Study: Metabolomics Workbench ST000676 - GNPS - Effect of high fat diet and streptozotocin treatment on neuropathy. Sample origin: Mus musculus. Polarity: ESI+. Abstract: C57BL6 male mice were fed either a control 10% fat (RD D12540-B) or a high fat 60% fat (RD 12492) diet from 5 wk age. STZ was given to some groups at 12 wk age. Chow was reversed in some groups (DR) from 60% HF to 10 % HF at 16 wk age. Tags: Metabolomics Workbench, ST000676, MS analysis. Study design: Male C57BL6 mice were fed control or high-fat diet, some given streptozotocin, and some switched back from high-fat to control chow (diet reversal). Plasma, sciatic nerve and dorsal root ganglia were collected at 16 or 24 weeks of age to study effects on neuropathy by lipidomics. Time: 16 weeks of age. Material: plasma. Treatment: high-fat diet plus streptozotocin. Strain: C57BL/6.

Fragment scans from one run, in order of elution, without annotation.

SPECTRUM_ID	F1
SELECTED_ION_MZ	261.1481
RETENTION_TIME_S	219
- 98.9743 100
- 99.9793 66
- 139.9998 6
- 141.0011 23
- 158.9983 76
- 159.9981 84
- 198.9987 21
- 201.0243 10
- 202.1409 21
- 220.0535 44
- 244.0900 46
- 244.1230 8
$$$$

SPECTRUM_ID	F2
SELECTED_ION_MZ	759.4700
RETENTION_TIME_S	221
- 88.1121 1
- 161.1007 1
- 163.1092 2
- 184.0737 1
- 217.1577 7
- 219.1736 38
- 220.0975 2
- 306.1067 4
- 346.1864 1
- 468.2116 10
- 501.3030 1
- 508.2793 2
- 524.2772 33
- 564.3397 1
- 616.1732 2
- 630.3141 6
- 630.3497 1
- 686.3773 8
- 742.4366 4
- 742.4650 1
- 759.4647 100
$$$$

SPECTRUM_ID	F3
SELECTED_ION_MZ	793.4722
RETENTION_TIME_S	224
- 149.0957 3
- 163.1112 6
- 184.0721 2
- 195.1009 2
- 217.1571 3
- 219.1737 61
- 220.0948 1
- 278.1108 2
- 304.0927 8
- 306.1055 2
- 322.1030 13
- 428.1443 3
- 468.2126 5
- 484.2103 7
- 524.2755 18
- 534.1840 3
- 540.2716 5
- 590.2462 4
- 618.3121 1
- 630.3148 3
- 646.3093 10
- 686.3779 4
- 702.3786 2
- 733.2984 2
- 742.4374 4
- 759.4672 20
- 775.4605 5
- 775.5516 1
- 793.4759 100
$$$$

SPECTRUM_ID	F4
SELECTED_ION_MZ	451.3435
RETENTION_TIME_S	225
- 59.0630 32
- 60.0651 5
- 60.0840 4
- 149.0195 3
- 173.0806 4
- 184.0769 1
- 301.1344 1
- 368.2067 1
- 391.0063 3
- 392.2873 1
- 392.3093 1
- 416.3461 1
- 433.4020 1
- 451.3455 100
$$$$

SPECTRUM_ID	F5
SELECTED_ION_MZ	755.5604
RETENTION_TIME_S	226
- 126.0212 4
- 337.2522 5
- 355.2637 6
- 462.2669 27
- 480.2772 100
- 498.2879 54
- 720.5253 2
- 738.5292 44
- 755.5569 59
$$$$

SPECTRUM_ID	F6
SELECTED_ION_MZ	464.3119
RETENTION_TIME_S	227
- 71.0860 4
- 74.0980 72
- 88.1118 4
- 181.0216 8
- 181.0350 2
- 267.2670 4
- 343.0102 3
- 423.3231 44
- 431.0897 4
- 447.2856 100
- 447.4160 6
- 464.3163 51
$$$$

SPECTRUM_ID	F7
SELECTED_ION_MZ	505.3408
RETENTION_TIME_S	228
- 57.0752 1
- 59.0631 14
- 71.0873 1
- 115.0865 8
- 120.0873 1
- 133.0654 2
- 133.0861 2
- 134.0685 1
- 149.0321 2
- 150.0288 2
- 279.1621 2
- 370.7391 5
- 391.2811 3
- 392.2763 4
- 392.2950 5
- 403.3286 4
- 445.3644 7
- 445.3747 4
- 488.2941 19
- 496.9026 1
- 505.3392 100
$$$$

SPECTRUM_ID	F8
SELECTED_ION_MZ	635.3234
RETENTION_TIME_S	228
- 163.1118 3
- 215.1442 1
- 219.1759 3
- 223.0478 2
- 241.1927 1
- 271.2021 1
- 279.1067 1
- 279.1224 1
- 335.1702 1
- 361.0904 2
- 411.0734 1
- 413.2591 1
- 467.1349 6
- 523.1987 15
- 573.1805 1
- 579.2573 20
- 617.1805 1
- 618.1757 3
- 618.4136 1
- 635.3196 100
$$$$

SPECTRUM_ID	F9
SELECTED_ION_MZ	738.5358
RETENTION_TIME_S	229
- 126.0219 7
- 184.0759 2
- 337.2442 7
- 348.3318 9
- 355.2664 9
- 414.2513 3
- 462.2684 30
- 480.2769 100
- 498.2860 56
- 616.1786 4
- 637.2715 3
- 703.5143 2
- 720.5208 7
- 721.3751 4
- 721.4655 3
- 738.5280 58
$$$$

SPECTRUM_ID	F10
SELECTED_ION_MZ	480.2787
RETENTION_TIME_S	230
- 88.0765 1
- 88.1124 63
- 89.1151 23
- 90.0921 2
- 90.1194 2
- 97.0999 2
- 126.0218 5
- 149.0579 1
- 167.0691 16
- 167.9927 13
- 231.1397 3
- 241.1637 2
- 319.2404 1
- 337.2492 4
- 355.2616 6
- 409.3416 2
- 414.2862 2
- 427.3563 21
- 445.3672 46
- 462.2606 19
- 463.2774 1
- 463.3508 2
- 463.3876 9
- 480.2727 100
$$$$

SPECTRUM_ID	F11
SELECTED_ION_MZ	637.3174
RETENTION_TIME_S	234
- 59.0625 3
- 88.1133 1
- 101.1149 1
- 128.9503 1
- 143.1165 1
- 219.1652 3
- 301.1408 4
- 359.3357 1
- 391.2869 2
- 393.0893 2
- 413.2595 2
- 413.2806 3
- 469.1252 1
- 469.1481 1
- 525.1781 6
- 525.2017 1
- 550.9212 1
- 577.3387 1
- 581.0921 4
- 581.2163 2
- 581.2400 20
- 581.2628 7
- 581.2800 1
- 592.9374 1
- 601.4377 1
- 637.3145 100
$$$$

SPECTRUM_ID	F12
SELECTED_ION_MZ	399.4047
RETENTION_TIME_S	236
- 58.8890 1
- 59.0627 42
- 88.1130 5
- 111.0440 1
- 128.9515 1
- 129.0516 2
- 130.1574 2
- 175.0122 1
- 179.1811 1
- 199.0735 2
- 256.9651 4
- 296.2986 2
- 299.1596 3
- 317.1114 4
- 338.9668 9
- 341.3524 15
- 363.8587 1
- 364.3156 1
- 381.2089 1
- 381.3013 7
- 381.3332 5
- 382.2235 2
- 382.3490 3
- 382.3622 1
- 399.4048 100
$$$$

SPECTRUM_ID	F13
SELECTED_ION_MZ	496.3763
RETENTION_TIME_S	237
- 62.0613 1
- 104.1074 1
- 153.0547 1
- 184.0733 6
- 302.1409 1
- 355.3561 2
- 377.1273 1
- 413.2609 2
- 414.2697 27
- 419.3510 3
- 435.3323 1
- 443.3497 1
- 446.3631 1
- 453.3330 8
- 461.3625 8
- 461.4138 1
- 478.2240 2
- 478.3719 17
- 479.3945 2
- 479.4724 1
- 496.3697 100
$$$$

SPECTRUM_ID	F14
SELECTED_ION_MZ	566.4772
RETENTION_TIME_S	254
- 88.1120 18
- 133.0633 1
- 161.1332 2
- 175.1488 1
- 177.0907 1
- 189.1629 1
- 219.1679 1
- 257.2231 1
- 369.3489 46
- 391.2838 2
- 415.2841 4
- 419.3556 1
- 461.3591 1
- 479.3711 5
- 507.2614 1
- 508.2381 1
- 531.3696 1
- 531.4587 1
- 531.4936 1
- 549.3143 2
- 549.3395 1
- 549.3682 2
- 549.4586 2
- 566.4756 100
$$$$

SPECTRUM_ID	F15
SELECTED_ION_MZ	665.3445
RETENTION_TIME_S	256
- 119.0843 15
- 129.0553 1
- 131.0874 1
- 133.0632 12
- 195.1140 1
- 220.1231 1
- 235.1471 4
- 237.1637 22
- 243.1011 1
- 249.1292 1
- 274.2743 1
- 275.0977 1
- 279.1235 8
- 307.1170 4
- 369.2032 2
- 387.3218 1
- 392.2742 1
- 411.1811 11
- 413.2041 2
- 413.2588 2
- 413.2810 1
- 429.1834 4
- 429.2054 2
- 441.1827 7
- 527.2615 1
- 531.2584 2
- 531.2848 4
- 545.2424 3
- 563.2726 2
- 605.2646 2
- 607.4438 1
- 619.1735 1
- 621.2380 1
- 647.2616 1
- 648.4075 1
- 665.3467 100
$$$$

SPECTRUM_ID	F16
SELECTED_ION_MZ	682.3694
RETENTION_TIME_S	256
- 119.0849 10
- 133.0642 11
- 235.1457 4
- 237.1622 13
- 279.1234 7
- 307.1200 11
- 411.1812 13
- 413.1943 2
- 429.1930 8
- 441.1889 14
- 531.2719 17
- 545.2587 12
- 614.1760 2
- 622.1863 8
- 622.2972 2
- 640.3148 3
- 641.2793 100
- 665.3472 96
$$$$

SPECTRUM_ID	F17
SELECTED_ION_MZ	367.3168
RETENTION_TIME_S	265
- 88.0761 1
- 88.1128 66
- 89.1161 23
- 280.0957 2
- 322.3085 5
- 367.3179 100
$$$$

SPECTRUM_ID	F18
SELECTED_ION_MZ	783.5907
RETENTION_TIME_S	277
- 126.0218 3
- 184.0724 2
- 337.2524 4
- 355.2584 3
- 355.2753 2
- 393.3015 5
- 413.2696 2
- 462.2705 21
- 464.2832 13
- 480.2761 90
- 498.2902 51
- 642.5094 2
- 748.5445 2
- 748.5670 3
- 766.4227 2
- 766.5679 42
- 783.5826 100
$$$$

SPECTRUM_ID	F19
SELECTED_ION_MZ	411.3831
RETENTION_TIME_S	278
- 57.0740 2
- 67.0561 5
- 81.0724 1
- 88.1125 1
- 109.1012 59
- 127.1106 11
- 267.2694 6
- 393.3726 15
- 394.2947 1
- 411.3783 100
$$$$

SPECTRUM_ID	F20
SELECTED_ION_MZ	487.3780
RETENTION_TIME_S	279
- 59.0625 32
- 69.0464 1
- 88.1108 1
- 97.0776 9
- 151.0740 5
- 165.0905 5
- 179.0682 5
- 209.0764 4
- 209.0948 1
- 271.1974 3
- 427.2495 4
- 427.3656 8
- 445.3751 29
- 469.3462 2
- 469.3754 9
- 487.3727 100
$$$$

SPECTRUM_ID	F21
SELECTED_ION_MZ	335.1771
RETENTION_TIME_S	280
- 57.0719 2
- 57.0776 1
- 128.9534 2
- 129.0744 2
- 144.0551 1
- 149.0224 11
- 159.0781 3
- 171.1040 3
- 187.0320 2
- 187.1524 4
- 187.1625 1
- 193.0364 5
- 197.1320 2
- 205.0415 2
- 213.1646 7
- 215.1419 3
- 215.1539 3
- 217.0549 1
- 223.0480 4
- 223.0589 2
- 223.0986 2
- 241.1989 1
- 243.1740 14
- 256.1820 6
- 256.9528 4
- 256.9628 2
- 261.1134 1
- 271.2074 37
- 272.8720 1
- 277.1367 4
- 279.1084 18
- 281.1276 5
- 283.1450 4
- 317.0084 2
- 317.1102 2
- 335.1773 100
$$$$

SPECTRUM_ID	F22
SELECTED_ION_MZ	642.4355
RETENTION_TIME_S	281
- 119.0849 17
- 239.2364 4
- 385.2918 12
- 487.3432 11
- 491.3396 4
- 505.3511 21
- 511.1915 2
- 512.1941 4
- 513.1967 4
- 569.2560 4
- 624.3240 4
- 625.3192 43
- 625.4097 100
- 642.4344 81
$$$$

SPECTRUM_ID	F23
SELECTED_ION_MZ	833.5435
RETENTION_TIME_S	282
- 163.1116 1
- 184.0734 3
- 212.1424 1
- 213.1370 2
- 217.1580 1
- 219.1725 11
- 362.1718 1
- 414.2697 1
- 417.1588 13
- 486.2167 1
- 524.2572 1
- 524.2846 2
- 542.2968 2
- 552.3387 2
- 580.3193 1
- 592.2646 3
- 592.2873 1
- 598.3526 1
- 630.3118 2
- 643.2916 3
- 648.3278 4
- 653.5676 1
- 686.3850 1
- 704.3946 6
- 714.4321 1
- 742.4723 1
- 760.4531 3
- 760.4793 1
- 770.5151 14
- 773.5292 2
- 798.5031 2
- 798.5493 1
- 815.5890 1
- 816.4947 1
- 816.5348 2
- 833.5462 100
$$$$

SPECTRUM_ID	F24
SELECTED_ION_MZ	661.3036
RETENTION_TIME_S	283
- 125.0001 2
- 184.0733 100
- 301.1402 2
- 620.1858 3
- 643.5203 5
$$$$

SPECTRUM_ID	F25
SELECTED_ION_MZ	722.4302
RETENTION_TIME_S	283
- 102.1284 25
- 509.1821 8
- 565.2433 7
- 621.3096 100
- 722.4214 76
$$$$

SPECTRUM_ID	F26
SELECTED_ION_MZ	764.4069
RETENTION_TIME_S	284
- 102.0924 3
- 143.1167 2
- 143.1542 18
- 144.1083 3
- 144.1573 5
- 306.2791 6
- 335.1758 3
- 361.2729 3
- 509.1842 10
- 565.2435 9
- 579.5317 8
- 621.3094 100
- 663.3203 20
- 704.3026 6
$$$$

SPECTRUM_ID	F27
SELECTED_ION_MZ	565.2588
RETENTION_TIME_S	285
- 215.1426 4
- 223.0515 20
- 241.0622 3
- 271.2050 7
- 279.1143 15
- 297.1273 3
- 335.1766 10
- 397.0611 5
- 413.3259 2
- 453.1227 28
- 509.1863 100
$$$$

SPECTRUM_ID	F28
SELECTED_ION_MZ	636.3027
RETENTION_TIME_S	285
- 219.1623 10
- 219.1756 47
- 509.1793 5
- 565.2402 31
- 601.4634 48
- 619.1773 16
- 619.3053 24
- 619.4628 16
- 619.4882 27
- 619.5120 16
- 621.3024 100
- 636.3066 22
$$$$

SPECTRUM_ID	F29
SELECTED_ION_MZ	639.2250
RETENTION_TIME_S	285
- 215.1425 2
- 216.1462 2
- 223.0514 5
- 224.0548 4
- 271.2057 6
- 272.2090 7
- 279.1143 7
- 280.1177 7
- 335.1770 10
- 336.1805 11
- 398.0640 3
- 453.1221 8
- 454.1261 10
- 509.1839 17
- 510.1877 23
- 565.2471 14
- 566.2492 33
- 620.3335 3
- 621.3101 12
- 622.3119 100
- 623.3568 4
- 623.7542 5
- 623.9503 5
- 624.1413 3
- 624.3227 5
$$$$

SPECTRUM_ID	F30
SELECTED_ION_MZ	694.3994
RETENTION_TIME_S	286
- 74.0977 11
- 407.2545 1
- 579.5335 44
- 621.3082 3
- 694.3982 100
$$$$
